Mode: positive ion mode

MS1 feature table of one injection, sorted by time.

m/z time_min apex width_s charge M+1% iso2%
407.329 16.35 2.4e1 13 - - -
742.699 16.35 2.3e1 6 - - -
530.457 16.35 2.2e1 4 - - -
664.654 16.35 7.3e1 16 - - -
567.552 16.35 5.9e1 4 - - -
563.518 16.35 4.9e1 11 - - -
615.550 16.35 3.9e1 12 - - -
691.675 16.35 3.5e1 8 - - -
699.630 16.35 3.0e1 10 - - -
687.636 16.35 2.9e1 9 - - -
492.431 16.35 2.3e1 5 - - -
495.465 16.35 2.1e1 4 - - -
711.635 16.35 1.9e1 4 - - -
486.491 16.35 1.5e1 4 - - -
616.565 16.36 8.1e1 10 - - -
629.555 16.36 4.6e1 5 - - -
543.563 16.36 1.5e1 4 - - -
157.079 16.37 8.1e1 37 - - -
660.634 16.37 7.5e1 5 - - -
638.639 16.37 7.0e1 6 - - -
560.498 16.37 6.6e1 19 - - -
649.634 16.37 4.9e1 7 - - -
643.579 16.37 3.7e1 5 - - -
558.483 16.37 3.3e1 3 - - -
570.593 16.37 2.9e1 6 - - -
573.489 16.37 2.7e1 4 - - -
140.989 16.37 1.5e1 3 - - -
522.486 16.38 6.2e1 10 - - -
539.523 16.38 4.4e1 4 - - -
115.085 16.38 2.7e1 4 - - -
530.828 16.38 1.5e1 4 - - -
560.507 16.39 5.7e1 6 - - -
520.472 16.39 4.7e1 20 - - -
532.467 16.39 4.2e1 3 - - -
452.286 16.39 2.5e1 4 - - -
103.952 16.39 2.3e1 7 - - -
663.442 16.39 2.1e1 9 - - -
636.622 16.40 8.3e1 4 - - -
577.539 16.40 5.2e1 10 - - -
546.492 16.40 4.5e1 14 - - -
589.533 16.40 4.4e1 4 - - -
136.017 16.40 1.7e1 5 - - -
565.531 16.41 5.5e1 6 - - -
534.489 16.41 5.5e1 18 - - -
700.649 16.41 5.0e1 4 - - -
600.535 16.41 5.0e1 14 - - -
631.570 16.41 3.9e1 6 - - -
482.461 16.41 3.0e1 4 - - -
519.453 16.41 1.8e1 8 - - -
584.483 16.41 1.5e1 5 - - -
647.413 16.41 1.5e1 4 - - -
549.494 16.41 4.2e1 9 - - -
702.664 16.41 4.2e1 14 - - -
544.475 16.41 2.6e1 10 - - -
619.567 16.42 5.5e1 4 - - -
661.619 16.42 4.9e1 10 - - -
584.596 16.42 2.9e1 4 - - -
611.507 16.42 2.5e1 3 - - -
469.908 16.42 2.5e1 4 - - -
705.679 16.42 2.4e1 8 - - -
490.427 16.42 1.6e1 4 - - -
140.992 16.42 1.6e1 9 - - -
591.545 16.43 6.0e1 9 - - -
623.609 16.43 5.3e1 8 - - -
617.572 16.43 5.2e1 5 - - -
682.630 16.43 4.6e1 9 - - -
143.959 16.43 1.8e1 8 - - -
658.608 16.44 7.3e1 30 - - -
586.508 16.44 4.4e1 4 - - -
338.337 16.44 3.6e1 3 - - -
717.659 16.44 2.0e1 6 - - -
703.535 16.44 1.7e1 4 - - -
674.634 16.45 6.5e1 8 - - -
526.510 16.45 5.3e1 2 - - -
686.643 16.45 4.9e1 13 - - -
496.479 16.45 4.3e1 5 - - -
680.678 16.45 4.2e1 5 - - -
539.515 16.45 4.2e1 7 - - -
641.561 16.45 3.1e1 4 - - -
523.493 16.45 3.1e1 9 - - -
492.445 16.45 2.7e1 6 - - -
646.603 16.46 8.1e1 13 1 56 -
644.593 16.46 7.2e1 28 - - -
406.319 16.46 6.5e1 3 - - -
551.510 16.46 4.1e1 4 - - -
657.586 16.46 3.5e1 7 - - -
793.525 16.46 3.2e1 4 - - -
559.469 16.46 2.6e1 7 - - -
186.145 16.46 2.0e1 5 - - -
339.337 16.46 1.4e1 5 - - -
602.542 16.46 6.8e1 6 - - -
265.956 16.46 5.2e1 8 - - -
508.466 16.46 4.3e1 3 - - -
684.632 16.46 3.7e1 4 - - -
730.692 16.46 3.2e1 3 - - -
587.517 16.46 3.2e1 3 - - -
528.539 16.46 2.8e1 4 - - -
595.579 16.47 6.6e1 7 - - -
603.537 16.47 5.0e1 6 - - -
103.954 16.47 3.9e1 10 - - -
570.578 16.47 3.5e1 9 - - -
561.505 16.47 3.2e1 5 - - -
506.457 16.47 3.0e1 5 - - -
660.619 16.48 7.4e1 9 - - -
687.628 16.48 3.1e1 5 - - -
685.617 16.48 2.6e1 5 - - -
794.535 16.48 2.2e1 4 - - -
726.670 16.48 2.0e1 4 - - -
707.473 16.48 1.6e1 5 - - -
536.504 16.49 8.0e1 20 - - -
619.575 16.49 5.7e1 8 - - -
541.538 16.49 2.6e1 11 - - -
511.478 16.49 2.5e1 5 - - -
584.494 16.49 2.5e1 4 - - -
605.888 16.49 1.8e1 5 - - -
393.302 16.49 1.7e1 6 - - -
607.578 16.50 7.1e1 24 - - -
565.539 16.50 5.4e1 4 - - -
546.482 16.50 5.1e1 6 - - -
749.531 16.50 4.6e1 3 - - -
556.568 16.50 4.3e1 4 - - -
625.544 16.50 3.1e1 5 - - -
634.863 16.50 2.8e1 6 - - -
487.359 16.50 2.6e1 7 - - -
669.588 16.50 2.3e1 3 - - -
686.417 16.50 1.6e1 5 - - -
563.510 16.51 5.3e1 5 - - -
551.518 16.51 5.0e1 17 - - -
512.508 16.51 4.8e1 10 - - -
498.488 16.51 4.4e1 3 - - -
651.649 16.51 3.4e1 5 - - -
129.986 16.51 3.0e1 22 - - -
480.435 16.51 3.0e1 5 - - -
754.702 16.51 1.7e1 3 - - -
574.517 16.52 5.5e1 7 - - -
555.549 16.52 3.8e1 9 - - -
587.496 16.52 3.3e1 3 - - -
498.888 16.52 3.1e1 6 - - -
533.465 16.52 3.0e1 4 - - -
398.316 16.52 2.6e1 4 - - -
838.802 16.52 2.1e1 10 - - -
674.635 16.52 6.5e1 3 - - -
609.586 16.52 6.2e1 6 - - -
615.550 16.52 3.7e1 4 - - -
139.989 16.52 1.5e1 4 - - -
562.516 16.53 8.4e1 20 - - -
536.500 16.53 7.3e1 6 1 57 -
553.544 16.53 4.4e1 3 - - -
718.706 16.53 3.5e1 5 - - -
625.631 16.53 3.3e1 5 - - -
518.457 16.53 3.1e1 5 - - -
698.647 16.53 2.8e1 6 - - -
471.318 16.53 2.4e1 5 - - -
503.406 16.53 2.4e1 3 - - -
513.503 16.53 1.6e1 4 - - -
357.252 16.53 1.5e1 4 - - -
602.554 16.54 7.2e1 13 - - -
678.656 16.54 6.4e1 6 - - -
593.563 16.54 6.3e1 9 - - -
539.521 16.54 4.4e1 4 - - -
615.532 16.54 3.7e1 7 - - -
714.651 16.54 3.0e1 4 - - -
430.898 16.55 7.0e1 5 - - -
589.529 16.55 5.2e1 5 - - -
553.533 16.55 5.0e1 5 - - -
591.556 16.55 4.4e1 5 - - -
686.629 16.55 3.9e1 3 - - -
643.580 16.55 3.7e1 8 - - -
734.743 16.55 2.7e1 5 - - -
511.494 16.55 2.1e1 4 - - -
636.629 16.56 7.9e1 10 1 53 -
690.659 16.56 5.8e1 5 - - -
647.604 16.56 5.6e1 10 - - -
770.829 16.56 2.9e1 7 - - -
507.458 16.56 1.6e1 5 - - -
362.919 16.57 5.4e1 13 - - -
601.527 16.57 4.7e1 14 - - -
496.464 16.57 4.4e1 7 - - -
589.520 16.57 4.2e1 4 - - -
532.470 16.57 4.1e1 5 - - -
587.511 16.57 3.6e1 3 - - -
470.467 16.57 1.8e1 8 - - -
538.518 16.57 8.1e1 4 - - -
526.520 16.57 6.2e1 6 - - -
676.647 16.57 5.9e1 17 1 56 -
522.489 16.57 5.8e1 11 - - -
659.593 16.57 3.9e1 6 - - -
572.501 16.57 3.8e1 5 - - -
500.502 16.57 2.3e1 10 - - -
184.985 16.57 2.0e1 8 - - -
105.951 16.57 1.6e1 13 - - -
628.563 16.58 6.2e1 10 - - -
633.589 16.58 5.5e1 11 - - -
649.614 16.58 4.8e1 4 - - -
716.678 16.58 3.4e1 7 - - -
519.447 16.58 2.4e1 5 - - -
537.902 16.58 1.5e1 5 - - -
584.593 16.59 3.5e1 8 - - -
674.623 16.60 6.0e1 3 - - -
567.545 16.60 4.9e1 6 - - -
570.564 16.60 4.3e1 4 - - -
627.542 16.60 3.7e1 11 - - -
341.253 16.60 2.0e1 4 - - -
577.532 16.61 5.3e1 5 - - -
583.583 16.61 4.0e1 12 - - -
611.601 16.61 4.0e1 6 - - -
575.518 16.61 3.9e1 4 - - -
705.681 16.61 2.6e1 4 - - -
533.466 16.61 2.5e1 10 - - -
136.019 16.61 1.7e1 9 - - -
652.646 16.62 6.5e1 4 - - -
413.266 16.62 5.1e1 8 - - -
661.612 16.62 4.6e1 2 - - -
625.625 16.62 4.0e1 6 - - -
654.597 16.62 3.8e1 4 - - -
506.453 16.62 3.2e1 10 - - -
637.535 16.62 2.4e1 4 - - -
186.144 16.62 1.8e1 3 - - -
478.429 16.62 1.5e1 4 - - -
635.601 16.63 5.9e1 19 - - -
529.405 16.63 4.9e1 4 - - -
482.452 16.63 2.9e1 8 - - -
407.323 16.63 2.4e1 4 - - -
497.474 16.63 2.2e1 9 - - -
513.508 16.63 2.0e1 4 - - -
157.077 16.63 6.8e1 3 - - -
565.536 16.63 6.2e1 6 - - -
574.512 16.63 5.8e1 4 - - -
631.584 16.63 5.1e1 3 - - -
597.597 16.63 4.5e1 11 - - -
496.476 16.63 3.7e1 4 - - -
714.670 16.63 3.5e1 9 - - -
535.489 16.63 3.4e1 10 - - -
675.645 16.63 3.4e1 5 - - -
570.479 16.63 3.4e1 8 - - -
598.611 16.63 3.4e1 8 - - -
498.485 16.63 3.1e1 12 - - -
518.456 16.63 2.9e1 8 - - -
543.441 16.63 1.9e1 4 - - -
678.664 16.64 5.1e1 5 1 58 -
690.674 16.64 5.1e1 3 - - -
485.358 16.64 4.3e1 4 - - -
494.456 16.64 3.2e1 5 - - -
566.870 16.64 3.2e1 5 - - -
718.700 16.64 3.1e1 5 - - -
383.271 16.64 2.9e1 3 - - -
492.439 16.64 2.2e1 6 - - -
625.521 16.64 2.1e1 6 - - -
583.875 16.64 1.5e1 2 - - -
538.524 16.65 7.1e1 5 1 49 -
645.598 16.65 5.8e1 7 - - -
614.554 16.65 4.9e1 4 - - -
520.474 16.65 4.2e1 3 - - -
549.502 16.65 4.0e1 16 - - -
587.513 16.65 2.8e1 5 - - -
430.901 16.66 7.4e1 5 - - -
638.644 16.66 5.6e1 4 1 39 -
603.545 16.66 5.2e1 12 - - -
143.066 16.66 3.5e1 12 - - -
486.372 16.66 2.1e1 3 - - -
537.896 16.66 1.7e1 5 - - -
678.675 16.67 5.3e1 5 - - -
690.648 16.67 4.5e1 3 - - -
561.491 16.67 4.2e1 7 - - -
697.619 16.67 2.1e1 3 - - -
622.601 16.68 7.9e1 4 - - -
610.168 16.68 7.2e1 8 - - -
661.629 16.68 5.5e1 3 - - -
577.531 16.68 4.6e1 3 - - -
397.321 16.68 4.4e1 5 - - -
671.599 16.68 3.8e1 13 - - -
640.558 16.68 3.6e1 5 - - -
521.469 16.68 3.1e1 4 - - -
525.508 16.68 2.9e1 3 - - -
447.897 16.68 1.9e1 4 - - -
624.187 16.68 3.3e1 4 - - -
615.120 16.68 1.9e1 8 - - -
359.225 16.68 1.4e1 5 - - -
658.610 16.69 6.3e1 8 - - -
436.335 16.69 5.8e1 5 - - -
429.227 16.69 5.0e1 5 - - -
591.546 16.69 4.7e1 4 - - -
146.981 16.69 4.3e1 9 - - -
572.500 16.69 3.7e1 8 - - -
480.437 16.69 3.4e1 5 - - -
559.478 16.69 3.2e1 5 - - -
571.484 16.69 2.4e1 3 - - -
694.578 16.69 1.7e1 5 - - -
685.620 16.70 4.2e1 4 - - -
482.444 16.70 3.0e1 6 - - -
609.589 16.71 6.4e1 6 - - -
642.583 16.71 5.3e1 10 - - -
702.837 16.71 2.8e1 8 - - -
613.531 16.71 2.8e1 5 - - -
634.858 16.71 2.7e1 4 - - -
644.591 16.72 6.3e1 9 - - -
362.923 16.72 5.4e1 10 - - -
498.891 16.72 4.2e1 10 - - -
532.470 16.72 4.1e1 7 - - -
535.495 16.72 3.3e1 3 - - -
838.825 16.72 2.7e1 7 - - -
528.535 16.72 2.5e1 5 - - -
685.426 16.72 2.1e1 3 - - -
602.547 16.73 7.1e1 9 - - -
579.551 16.73 5.1e1 8 - - -
629.554 16.73 4.8e1 6 - - -
572.509 16.73 4.2e1 8 - - -
587.501 16.73 3.6e1 3 - - -
537.494 16.73 3.5e1 7 - - -
624.199 16.73 3.0e1 3 - - -
523.483 16.73 2.9e1 6 - - -
543.436 16.73 1.6e1 4 - - -
676.651 16.74 7.3e1 12 - - -
652.636 16.74 6.6e1 4 - - -
651.626 16.74 5.0e1 6 - - -
589.528 16.74 5.0e1 8 - - -
704.669 16.74 4.6e1 7 - - -
720.692 16.74 3.4e1 8 - - -
401.278 16.74 1.6e1 4 - - -
602.540 16.74 6.1e1 5 - - -
617.553 16.74 5.2e1 6 - - -
657.591 16.74 3.7e1 4 - - -
102.083 16.74 2.1e1 4 - - -
741.850 16.74 1.8e1 5 - - -
938.754 16.74 1.5e1 5 - - -
430.905 16.75 7.9e1 17 - - -
630.578 16.75 7.9e1 20 - - -
638.626 16.75 6.2e1 7 - - -
635.603 16.75 5.7e1 3 - - -
647.606 16.75 5.2e1 8 - - -
510.492 16.75 5.2e1 9 - - -
649.626 16.75 4.6e1 2 - - -
496.476 16.75 4.0e1 4 - - -
484.471 16.75 2.3e1 7 - - -
103.954 16.75 2.0e1 5 - - -
421.326 16.75 2.0e1 4 - - -
531.360 16.75 1.9e1 4 - - -
621.590 16.76 7.2e1 16 - - -
588.531 16.76 6.5e1 15 - - -
619.571 16.76 5.8e1 8 - - -
527.520 16.76 3.3e1 14 - - -
732.713 16.76 3.0e1 11 - - -
487.348 16.76 2.8e1 14 - - -
766.709 16.76 2.4e1 6 - - -
595.579 16.77 7.2e1 8 - - -
614.533 16.77 5.9e1 5 - - -
591.537 16.77 5.8e1 5 - - -
701.634 16.77 3.8e1 7 - - -
575.505 16.77 3.7e1 3 - - -
673.625 16.77 3.6e1 5 - - -
685.426 16.77 3.0e1 5 - - -
500.499 16.77 2.3e1 6 - - -
485.347 16.77 2.1e1 5 - - -
517.405 16.77 1.8e1 6 - - -
534.485 16.78 5.4e1 9 - - -
601.517 16.78 4.2e1 4 - - -
561.487 16.78 4.2e1 7 - - -
721.718 16.78 2.4e1 4 - - -
513.509 16.78 2.3e1 5 - - -
549.500 16.79 3.8e1 4 - - -
555.559 16.79 3.4e1 5 - - -
528.526 16.79 2.6e1 4 - - -
447.883 16.79 1.8e1 3 - - -
574.517 16.79 6.0e1 7 - - -
406.323 16.79 5.0e1 8 - - -
526.518 16.79 5.0e1 14 - - -
563.518 16.79 4.5e1 8 - - -
704.678 16.79 4.2e1 6 - - -
570.578 16.79 3.1e1 3 - - -
243.935 16.79 1.6e1 5 - - -
678.663 16.80 7.2e1 8 - - -
265.954 16.80 6.3e1 5 - - -
666.642 16.80 6.1e1 4 - - -
579.544 16.80 6.0e1 6 - - -
688.647 16.80 5.7e1 7 - - -
577.542 16.80 4.6e1 4 - - -
496.469 16.80 3.4e1 5 - - -
598.622 16.80 2.9e1 8 - - -
661.489 16.80 1.7e1 7 - - -
536.506 16.81 7.6e1 4 - - -
630.572 16.81 6.9e1 4 - - -
526.512 16.81 6.4e1 7 - - -
642.567 16.81 4.6e1 5 - - -
720.718 16.81 3.1e1 6 - - -
545.466 16.81 2.4e1 6 - - -
414.264 16.82 6.9e1 5 - - -
690.666 16.82 6.8e1 14 - - -
522.485 16.82 4.9e1 9 - - -
673.609 16.82 3.9e1 7 - - -
498.493 16.82 3.2e1 4 - - -
506.462 16.82 2.7e1 6 - - -
640.657 16.82 2.4e1 5 - - -
103.958 16.82 2.1e1 4 - - -
584.478 16.82 2.0e1 5 - - -
616.562 16.83 8.5e1 10 - - -
605.563 16.83 7.3e1 18 - - -
406.317 16.83 6.3e1 9 - - -
633.594 16.83 6.0e1 4 - - -
652.657 16.83 5.5e1 7 - - -
655.573 16.83 4.1e1 5 - - -
